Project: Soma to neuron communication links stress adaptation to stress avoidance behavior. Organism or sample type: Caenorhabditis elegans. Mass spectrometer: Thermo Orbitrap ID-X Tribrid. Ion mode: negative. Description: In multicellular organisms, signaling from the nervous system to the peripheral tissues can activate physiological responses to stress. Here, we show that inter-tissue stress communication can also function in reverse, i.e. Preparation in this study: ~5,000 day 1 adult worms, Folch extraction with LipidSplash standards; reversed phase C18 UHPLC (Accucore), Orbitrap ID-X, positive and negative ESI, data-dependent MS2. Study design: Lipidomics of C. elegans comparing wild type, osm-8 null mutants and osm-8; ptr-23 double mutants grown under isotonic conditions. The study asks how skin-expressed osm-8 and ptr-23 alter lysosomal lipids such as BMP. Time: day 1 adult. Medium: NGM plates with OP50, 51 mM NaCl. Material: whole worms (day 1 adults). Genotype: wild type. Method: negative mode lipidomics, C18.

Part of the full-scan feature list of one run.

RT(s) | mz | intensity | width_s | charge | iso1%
91 | 1109.7213 | 4.6e4 | 8 | - | -
91 | 389.2905 | 4.5e4 | 27 | - | -
92 | 450.2623 | 3.7e5 | 9 | 1 | 23
92 | 447.0832 | 5.7e4 | 9 | - | -
92 | 494.2885 | 5.3e4 | 11 | - | -
94 | 428.2076 | 1.1e5 | 6 | - | -
94 | 296.1138 | 5.2e4 | 6 | - | -
94 | 449.3116 | 4.6e4 | 11 | - | -
96 | 442.1387 | 1.8e5 | 12 | - | -
96 | 379.1432 | 1.7e5 | 14 | - | -
96 | 439.1644 | 8.6e4 | 12 | - | -
96 | 525.2010 | 8.2e4 | 12 | - | -
96 | 417.1167 | 5.3e4 | 11 | - | -
97 | 315.1964 | 2.2e5 | 18 | 1 | 29
97 | 415.1197 | 1.2e5 | 12 | - | -
97 | 493.1360 | 8.0e4 | 11 | - | -
97 | 362.1318 | 7.5e4 | 9 | - | -
97 | 539.2165 | 4.6e4 | 9 | - | -
100 | 353.0910 | 3.2e5 | 11 | - | -
100 | 293.0701 | 1.6e5 | 11 | - | -
100 | 754.3927 | 9.3e4 | 18 | 1 | 34
100 | 350.2332 | 5.4e4 | 11 | - | -
102 | 311.1685 | 6.3e4 | 12 | - | -
102 | 388.1550 | 4.6e4 | 11 | - | -
103 | 253.1417 | 8.0e4 | 9 | - | -
105 | 427.0553 | 9.0e4 | 18 | - | -
105 | 313.1808 | 6.9e4 | 14 | - | -
105 | 391.2849 | 4.6e4 | 14 | - | -
106 | 441.1075 | 4.0e5 | 18 | 1 | 26
106 | 476.2778 | 1.6e5 | 9 | - | -
106 | 315.2539 | 1.4e5 | 24 | - | -
106 | 682.3333 | 1.3e5 | 14 | - | -
106 | 301.2171 | 1.2e5 | 14 | - | -
106 | 507.0304 | 9.5e4 | 21 | 1 | 51
108 | 271.2277 | 3.9e5 | 21 | 1 | 15
108 | 314.2335 | 2.6e5 | 11 | - | -
108 | 270.2154 | 1.1e5 | 43 | - | -
108 | 603.3029 | 5.2e4 | 24 | - | -
109 | 319.2277 | 1.9e5 | 24 | 1 | 25
109 | 580.2654 | 1.2e5 | 9 | - | -
109 | 283.0794 | 6.2e4 | 12 | - | -
109 | 333.2282 | 4.8e4 | 8 | - | -
111 | 475.1145 | 8.7e4 | 8 | - | -
111 | 538.3145 | 7.4e4 | 9 | - | -
111 | 526.2936 | 7.2e4 | 12 | - | -
111 | 473.2745 | 5.0e4 | 40 | - | -
112 | 302.2335 | 2.2e5 | 9 | - | -
112 | 317.2121 | 1.9e5 | 50 | 1 | 22
112 | 445.0660 | 1.4e5 | 18 | 1 | 27
112 | 324.1163 | 9.4e4 | 12 | - | -
112 | 630.3868 | 6.6e4 | 14 | - | -
112 | 376.1691 | 4.8e4 | 82 | - | -
112 | 573.2914 | 4.4e4 | 40 | - | -
114 | 383.1381 | 2.8e5 | 12 | - | -
114 | 698.3670 | 1.3e5 | 21 | 1 | 39
114 | 418.2160 | 4.7e4 | 49 | - | -
114 | 575.3436 | 4.6e4 | 26 | - | -
115 | 352.2490 | 1.0e5 | 14 | - | -
115 | 296.2311 | 4.5e4 | 15 | - | -
118 | 474.2623 | 2.9e5 | 12 | 1 | 25
118 | 464.2780 | 1.5e5 | 8 | - | -
118 | 436.2467 | 8.9e4 | 8 | - | -
118 | 276.1604 | 7.6e4 | 9 | - | -
118 | 561.2551 | 4.8e4 | 53 | - | -
120 | 526.3148 | 1.8e5 | 9 | 1 | 28
120 | 303.1535 | 1.8e5 | 11 | 1 | 20
120 | 405.2491 | 1.3e5 | 15 | - | -
120 | 462.2622 | 8.1e4 | 6 | - | -
121 | 293.2121 | 2.5e5 | 17 | 1 | 20
121 | 526.2576 | 1.2e5 | 9 | - | -
121 | 564.3304 | 6.2e4 | 14 | - | -
124 | 376.2490 | 9.1e4 | 12 | 1 | 37
124 | 726.3983 | 5.4e4 | 20 | - | -
126 | 321.2433 | 1.2e5 | 26 | - | -
126 | 325.1842 | 8.6e4 | 11 | - | -
126 | 644.4023 | 8.2e4 | 29 | 1 | 54
127 | 424.2466 | 3.0e5 | 8 | - | -
127 | 351.1661 | 1.5e5 | 14 | - | -
127 | 293.1796 | 1.1e5 | 6 | - | -
129 | 450.2623 | 1.9e5 | 8 | - | -
129 | 346.1445 | 9.0e4 | 15 | - | -
129 | 268.2282 | 8.3e4 | 11 | - | -
129 | 680.3565 | 4.5e4 | 21 | - | -
131 | 317.1546 | 6.1e4 | 15 | - | -
132 | 552.3304 | 1.9e5 | 11 | 1 | 39
132 | 980.5126 | 5.0e4 | 76 | - | -
132 | 288.2924 | 4.6e4 | 12 | - | -
134 | 316.2492 | 3.0e5 | 12 | 1 | 24
134 | 373.0449 | 2.8e5 | 12 | 1 | 23
134 | 372.2753 | 7.7e4 | 12 | - | -
135 | 435.1512 | 3.7e5 | 14 | 1 | 19
135 | 312.2543 | 7.2e4 | 8 | - | -
135 | 309.2434 | 6.8e4 | 30 | - | -
135 | 350.2367 | 6.0e4 | 8 | - | -
135 | 310.2387 | 5.9e4 | 11 | - | -
137 | 750.3985 | 5.9e4 | 21 | - | -
137 | 516.1575 | 5.4e4 | 11 | - | -
138 | 291.0909 | 2.6e5 | 11 | - | -
138 | 378.2646 | 2.1e5 | 12 | 1 | 28
138 | 308.1211 | 2.0e5 | 11 | - | -
140 | 525.2009 | 4.9e4 | 14 | - | -
140 | 425.2905 | 4.6e4 | 64 | - | -
140 | 439.3060 | 4.4e4 | 67 | - | -
141 | 473.2833 | 2.1e5 | 49 | 1 | 34
141 | 285.2434 | 1.6e5 | 26 | - | -
141 | 379.1433 | 7.4e4 | 14 | - | -
141 | 442.1387 | 7.1e4 | 11 | - | -
141 | 964.5176 | 4.5e4 | 67 | - | -
141 | 373.2592 | 4.4e4 | 38 | - | -
143 | 501.2812 | 1.4e5 | 8 | - | -
143 | 764.4139 | 1.2e5 | 20 | 1 | 44
143 | 257.2120 | 9.0e4 | 24 | - | -
143 | 250.1447 | 8.0e4 | 17 | - | -
143 | 700.3826 | 5.0e4 | 15 | - | -
143 | 732.4090 | 4.9e4 | 15 | - | -
144 | 489.2688 | 1.4e5 | 11 | - | -
144 | 575.1080 | 7.7e4 | 15 | - | -
144 | 301.1597 | 5.5e4 | 8 | - | -
144 | 365.1816 | 4.7e4 | 30 | - | -
146 | 596.3340 | 1.2e5 | 9 | 1 | 33
146 | 485.2389 | 5.1e4 | 134 | - | -
146 | 658.4181 | 4.8e4 | 29 | - | -
147 | 558.2809 | 1.7e5 | 9 | - | -
147 | 469.3167 | 4.4e4 | 46 | - | -
149 | 545.2601 | 5.1e4 | 90 | - | -
150 | 565.0674 | 1.5e5 | 9 | - | -
150 | 660.3489 | 8.4e4 | 9 | - | -
150 | 377.1639 | 7.6e4 | 12 | - | -
150 | 467.3376 | 5.0e4 | 14 | - | -
150 | 982.5277 | 4.7e4 | 37 | - | -
150 | 503.2129 | 4.4e4 | 23 | - | -
152 | 532.3041 | 2.0e5 | 8 | - | -
152 | 561.2550 | 4.8e4 | 40 | - | -
153 | 367.0886 | 1.3e5 | 20 | - | -
153 | 740.4137 | 4.5e4 | 24 | - | -
155 | 295.2277 | 2.6e5 | 43 | 1 | 22
155 | 506.2883 | 9.2e4 | 6 | - | -
155 | 339.1996 | 8.5e4 | 12 | - | -
155 | 353.1603 | 4.8e4 | 85 | - | -
156 | 501.0742 | 1.1e5 | 21 | 1 | 40
156 | 430.3534 | 8.8e4 | 8 | - | -
156 | 676.3823 | 6.9e4 | 24 | - | -
156 | 620.3562 | 5.3e4 | 6 | - | -
158 | 281.2121 | 9.2e4 | 18 | - | -
159 | 273.1859 | 2.4e5 | 15 | 1 | 23
162 | 504.2728 | 2.8e5 | 9 | 1 | 28
162 | 605.3178 | 5.0e4 | 106 | - | -
164 | 282.2439 | 1.8e5 | 11 | 1 | 24
164 | 328.2492 | 1.5e5 | 12 | - | -
164 | 318.2204 | 8.6e4 | 11 | - | -
165 | 323.2590 | 1.1e5 | 21 | - | -
165 | 441.1075 | 5.7e4 | 23 | - | -
165 | 557.2965 | 4.9e4 | 12 | - | -
165 | 305.2485 | 4.7e4 | 40 | - | -
167 | 301.1597 | 9.3e4 | 15 | - | -
167 | 340.2935 | 7.3e4 | 76 | - | -
167 | 439.1099 | 6.0e4 | 14 | - | -
167 | 300.2544 | 5.8e4 | 12 | - | -
167 | 720.4090 | 5.3e4 | 23 | - | -
167 | 441.2125 | 4.7e4 | 12 | - | -
167 | 485.2753 | 4.4e4 | 82 | - | -
169 | 312.2544 | 2.4e5 | 11 | - | -
169 | 372.2753 | 1.6e5 | 11 | - | -
169 | 546.2812 | 8.0e4 | 11 | - | -
169 | 539.2711 | 5.9e4 | 12 | - | -
169 | 589.3228 | 5.3e4 | 18 | - | -
169 | 439.3426 | 5.0e4 | 38 | - | -
169 | 288.9941 | 4.9e4 | 30 | - | -
170 | 799.0086 | 1.4e5 | 6 | - | -
170 | 473.2749 | 9.7e4 | 24 | - | -
170 | 577.2864 | 5.9e4 | 117 | - | -
170 | 515.3224 | 5.2e4 | 65 | - | -
170 | 360.1742 | 4.9e4 | 91 | - | -
170 | 367.2486 | 4.8e4 | 117 | - | -
170 | 399.3112 | 4.5e4 | 18 | - | -
172 | 536.2990 | 2.7e5 | 8 | 1 | 48
172 | 648.3491 | 1.5e5 | 9 | - | -
172 | 361.1326 | 1.0e5 | 8 | - | -
172 | 599.2199 | 6.2e4 | 11 | - | -
172 | 702.3983 | 5.3e4 | 29 | - | -
172 | 569.3204 | 4.8e4 | 8 | - | -
172 | 381.2634 | 4.7e4 | 55 | - | -
172 | 501.3431 | 4.5e4 | 9 | - | -
172 | 573.3641 | 4.5e4 | 11 | - | -
172 | 469.3169 | 4.5e4 | 8 | - | -
172 | 436.2266 | 4.5e4 | 11 | - | -
172 | 525.3795 | 4.4e4 | 46 | - | -
173 | 516.1577 | 8.2e4 | 14 | - | -
173 | 492.3093 | 6.1e4 | 15 | - | -
173 | 425.2906 | 5.3e4 | 29 | - | -
173 | 288.1169 | 5.1e4 | 59 | - | -
175 | 487.2552 | 2.7e5 | 14 | 1 | 18
175 | 397.1356 | 1.3e5 | 11 | - | -
175 | 593.0990 | 1.2e5 | 9 | - | -
175 | 752.4344 | 7.1e4 | 8 | - | -
175 | 390.1847 | 6.4e4 | 131 | - | -
175 | 599.4168 | 5.3e4 | 12 | - | -
175 | 499.2546 | 4.7e4 | 37 | - | -
176 | 264.1604 | 2.0e5 | 24 | - | -
176 | 423.2025 | 1.9e5 | 14 | - | -
176 | 330.2649 | 1.9e5 | 12 | - | -
176 | 603.3394 | 1.3e5 | 9 | - | -
176 | 664.3827 | 9.3e4 | 44 | 1 | 45
176 | 339.1394 | 6.5e4 | 8 | - | -
176 | 589.2864 | 5.6e4 | 123 | - | -
176 | 559.2757 | 5.4e4 | 24 | - | -
176 | 704.4140 | 4.6e4 | 8 | - | -
176 | 557.3695 | 4.5e4 | 11 | - | -
176 | 455.2284 | 4.5e4 | 40 | - | -
178 | 337.1428 | 1.9e5 | 11 | - | -
178 | 490.2934 | 8.7e4 | 6 | - | -
178 | 520.3854 | 7.4e4 | 8 | - | -
178 | 473.2025 | 6.4e4 | 88 | - | -
178 | 441.2492 | 5.5e4 | 99 | - | -
178 | 388.2054 | 4.9e4 | 62 | - | -
178 | 288.2926 | 4.9e4 | 15 | - | -
178 | 559.3487 | 4.8e4 | 15 | - | -
179 | 456.8563 | 3.2e5 | 12 | - | -
179 | 634.3724 | 2.1e5 | 6 | - | -
179 | 460.8511 | 1.9e5 | 11 | - | -
179 | 454.8586 | 1.4e5 | 12 | - | -
179 | 389.3271 | 1.2e5 | 9 | - | -
179 | 462.8484 | 4.9e4 | 9 | - | -
179 | 381.3008 | 4.6e4 | 20 | - | -
179 | 358.1949 | 4.4e4 | 26 | - | -
179 | 555.2796 | 4.4e4 | 12 | - | -
181 | 597.2889 | 1.7e5 | 18 | 1 | 39
182 | 280.2362 | 5.6e4 | 114 | - | -
184 | 365.2121 | 2.5e5 | 8 | 1 | 17
184 | 484.3637 | 5.4e4 | 8 | - | -
184 | 529.2653 | 5.1e4 | 99 | - | -
185 | 492.2728 | 1.1e5 | 8 | - | -
187 | 554.3462 | 4.0e5 | 9 | 1 | 26
187 | 665.0612 | 1.1e5 | 8 | - | -
187 | 507.3318 | 6.7e4 | 15 | - | -
190 | 427.1099 | 3.5e5 | 9 | - | -
190 | 377.1639 | 1.6e5 | 11 | - | -
190 | 489.2777 | 1.4e5 | 6 | - | -
190 | 734.4244 | 1.3e5 | 15 | 1 | 50
190 | 367.0887 | 1.2e5 | 27 | - | -
190 | 433.2804 | 6.1e4 | 38 | - | -
190 | 573.2914 | 5.2e4 | 11 | - | -
191 | 350.2465 | 1.1e5 | 11 | - | -
191 | 425.1852 | 9.3e4 | 11 | - | -
191 | 563.2709 | 6.3e4 | 30 | - | -
191 | 742.4300 | 6.2e4 | 17 | - | -
193 | 360.2752 | 1.1e5 | 9 | - | -
193 | 573.3296 | 1.1e5 | 11 | - | -
193 | 377.2653 | 1.1e5 | 11 | - | -
193 | 411.2748 | 1.0e5 | 23 | - | -
193 | 642.2997 | 7.0e4 | 8 | - | -
193 | 531.2444 | 6.3e4 | 82 | - | -
193 | 418.2162 | 6.0e4 | 38 | - | -
193 | 932.5282 | 5.8e4 | 15 | - | -
193 | 347.2072 | 5.3e4 | 27 | - | -
193 | 371.1343 | 5.1e4 | 59 | - | -
193 | 589.3593 | 4.7e4 | 8 | - | -
194 | 1006.6840 | 2.4e5 | 6 | - | -
194 | 460.3275 | 7.9e4 | 8 | - | -
194 | 399.1657 | 6.0e4 | 50 | - | -
194 | 273.1707 | 5.8e4 | 75 | - | -
194 | 469.3168 | 5.7e4 | 26 | - | -
194 | 391.2334 | 5.4e4 | 33 | - | -
194 | 591.3385 | 5.3e4 | 21 | - | -
194 | 559.2756 | 4.7e4 | 23 | - | -
194 | 411.2021 | 4.5e4 | 37 | - | -
194 | 816.4656 | 4.4e4 | 20 | - | -
196 | 666.3983 | 8.9e4 | 9 | - | -
196 | 367.2275 | 6.6e4 | 12 | - | -
196 | 591.3021 | 5.8e4 | 126 | - | -
196 | 434.2111 | 4.7e4 | 20 | - | -
196 | 288.1170 | 4.6e4 | 18 | - | -
197 | 669.4084 | 2.7e5 | 11 | 1 | 41
197 | 513.3685 | 1.8e5 | 8 | - | -
197 | 1115.7965 | 1.5e5 | 8 | 1 | 70
197 | 573.3898 | 1.3e5 | 8 | - | -
197 | 381.1407 | 1.1e5 | 11 | - | -
197 | 662.3651 | 8.2e4 | 17 | - | -
197 | 441.2121 | 7.4e4 | 30 | - | -
197 | 507.2808 | 6.3e4 | 21 | - | -
197 | 459.1868 | 5.8e4 | 26 | - | -
197 | 435.1869 | 5.5e4 | 38 | - | -
197 | 509.2600 | 5.1e4 | 8 | - | -
197 | 579.3022 | 5.0e4 | 33 | - | -
197 | 281.1030 | 4.5e4 | 23 | - | -
199 | 313.2747 | 1.8e5 | 32 | - | -
199 | 298.2387 | 9.7e4 | 11 | - | -
199 | 590.3802 | 7.9e4 | 6 | - | -
199 | 559.3126 | 6.8e4 | 33 | - | -
199 | 427.1970 | 6.1e4 | 123 | - | -
199 | 288.9941 | 5.6e4 | 35 | - | -
199 | 517.2289 | 5.3e4 | 38 | - | -
199 | 349.1865 | 4.8e4 | 33 | - | -
199 | 331.2125 | 4.8e4 | 15 | - | -
199 | 529.3016 | 4.7e4 | 46 | - | -
199 | 307.1396 | 4.4e4 | 11 | - | -
200 | 402.2858 | 3.0e5 | 11 | - | -
200 | 342.2647 | 1.5e5 | 11 | - | -
200 | 390.2858 | 1.2e5 | 11 | - | -
200 | 344.2803 | 1.0e5 | 9 | - | -
200 | 682.3930 | 8.3e4 | 11 | - | -
200 | 335.1711 | 5.7e4 | 24 | - | -
200 | 455.2647 | 5.0e4 | 96 | - | -
202 | 766.4502 | 5.9e4 | 9 | - | -
202 | 451.3426 | 5.2e4 | 24 | - | -
202 | 696.4088 | 5.1e4 | 6 | - | -
204 | 330.1638 | 4.6e4 | 12 | - | -
205 | 678.3981 | 3.1e5 | 15 | 1 | 35
205 | 560.2967 | 2.2e5 | 8 | - | -
205 | 263.2015 | 1.6e5 | 9 | - | -
205 | 506.3247 | 1.4e5 | 14 | - | -
205 | 760.4398 | 7.9e4 | 8 | - | -
205 | 563.3071 | 5.3e4 | 11 | - | -
205 | 575.3438 | 5.2e4 | 30 | - | -
207 | 439.3058 | 7.1e4 | 21 | - | -
207 | 461.3117 | 6.5e4 | 17 | - | -
207 | 471.2961 | 5.2e4 | 26 | - | -
207 | 561.2905 | 5.1e4 | 11 | - | -
207 | 445.2804 | 4.6e4 | 12 | - | -
207 | 523.2757 | 4.4e4 | 18 | - | -
208 | 341.2330 | 1.6e5 | 49 | - | -
208 | 285.2435 | 1.2e5 | 24 | - | -
208 | 399.2749 | 1.1e5 | 35 | - | -
208 | 693.0922 | 7.1e4 | 11 | - | -
208 | 515.2858 | 6.2e4 | 73 | - | -
208 | 397.2229 | 5.6e4 | 33 | - | -
208 | 551.2707 | 4.8e4 | 12 | - | -
208 | 716.4137 | 4.7e4 | 14 | - | -
210 | 437.2905 | 3.1e5 | 14 | 1 | 30
210 | 382.2960 | 2.8e5 | 8 | 1 | 18
210 | 774.4555 | 7.5e4 | 14 | - | -
210 | 724.4398 | 7.0e4 | 8 | - | -
210 | 992.5342 | 6.6e4 | 30 | - | -
210 | 515.3223 | 5.8e4 | 26 | - | -
210 | 485.3123 | 5.2e4 | 23 | - | -
210 | 281.2122 | 4.9e4 | 11 | - | -
211 | 606.3774 | 2.2e5 | 8 | - | -
211 | 319.2277 | 2.0e5 | 8 | - | -
211 | 447.3112 | 1.5e5 | 11 | - | -
211 | 469.3532 | 1.5e5 | 29 | - | -
211 | 299.2226 | 1.1e5 | 32 | - | -
211 | 387.2750 | 8.0e4 | 23 | - | -
211 | 575.0930 | 7.8e4 | 11 | - | -
211 | 359.2436 | 5.2e4 | 41 | - | -
211 | 335.2591 | 5.1e4 | 6 | - | -
213 | 507.3323 | 2.3e5 | 8 | - | -
213 | 413.3269 | 1.9e5 | 30 | - | -
213 | 513.1287 | 1.8e5 | 12 | - | -
213 | 660.3876 | 1.3e5 | 15 | - | -
213 | 576.3304 | 8.7e4 | 6 | - | -
213 | 523.3271 | 8.5e4 | 9 | - | -
213 | 441.1074 | 8.3e4 | 6 | - | -
213 | 501.3067 | 7.5e4 | 50 | - | -
213 | 527.3586 | 6.9e4 | 26 | - | -
213 | 471.3325 | 6.8e4 | 50 | - | -
213 | 310.2024 | 6.3e4 | 18 | - | -
213 | 367.2487 | 5.9e4 | 33 | - | -
213 | 513.3430 | 5.5e4 | 29 | - | -
213 | 511.3636 | 5.5e4 | 14 | - | -
213 | 421.2440 | 5.3e4 | 91 | - | -
213 | 258.1063 | 5.3e4 | 20 | - | -
213 | 257.2121 | 5.2e4 | 24 | - | -
214 | 301.2051 | 3.1e5 | 6 | - | -
214 | 487.3275 | 2.8e5 | 6 | - | -
214 | 451.2006 | 2.7e5 | 6 | - | -
214 | 301.2019 | 2.5e5 | 8 | - | -
214 | 730.4297 | 2.1e5 | 15 | 1 | 43
214 | 355.2850 | 2.0e5 | 52 | - | -
214 | 325.2382 | 1.6e5 | 14 | - | -
214 | 383.2800 | 1.6e5 | 29 | - | -
214 | 283.2278 | 1.5e5 | 114 | - | -
214 | 385.2591 | 1.4e5 | 18 | - | -
214 | 301.2372 | 1.3e5 | 6 | - | -
214 | 369.2643 | 1.3e5 | 38 | - | -
214 | 944.5488 | 1.1e5 | 26 | 1 | 54
214 | 256.1997 | 1.1e5 | 30 | - | -
214 | 499.3638 | 1.0e5 | 29 | - | -
214 | 561.3303 | 1.0e5 | 14 | - | -
214 | 493.3894 | 1.0e5 | 46 | - | -
214 | 491.2856 | 9.8e4 | 32 | - | -
214 | 277.1808 | 8.4e4 | 59 | - | -
214 | 355.2487 | 8.4e4 | 38 | - | -
214 | 485.3844 | 8.3e4 | 40 | - | -
214 | 497.3480 | 7.5e4 | 32 | - | -
214 | 485.3479 | 7.5e4 | 23 | - | -
214 | 483.3323 | 7.3e4 | 52 | - | -
214 | 575.3072 | 7.0e4 | 73 | - | -
214 | 487.2909 | 6.7e4 | 35 | - | -
214 | 415.3061 | 6.6e4 | 46 | - | -
214 | 499.3273 | 6.4e4 | 32 | - | -
216 | 313.2384 | 3.3e5 | 12 | - | -
216 | 372.2753 | 2.8e5 | 8 | - | -
216 | 391.1794 | 2.8e5 | 8 | - | -
216 | 467.3739 | 2.5e5 | 41 | 1 | 30
216 | 706.4296 | 2.3e5 | 8 | - | -
216 | 285.2070 | 2.2e5 | 44 | - | -
216 | 648.3883 | 1.5e5 | 8 | - | -
216 | 722.4245 | 1.4e5 | 8 | - | -
216 | 465.2234 | 1.3e5 | 6 | - | -
216 | 439.3426 | 1.3e5 | 26 | - | -
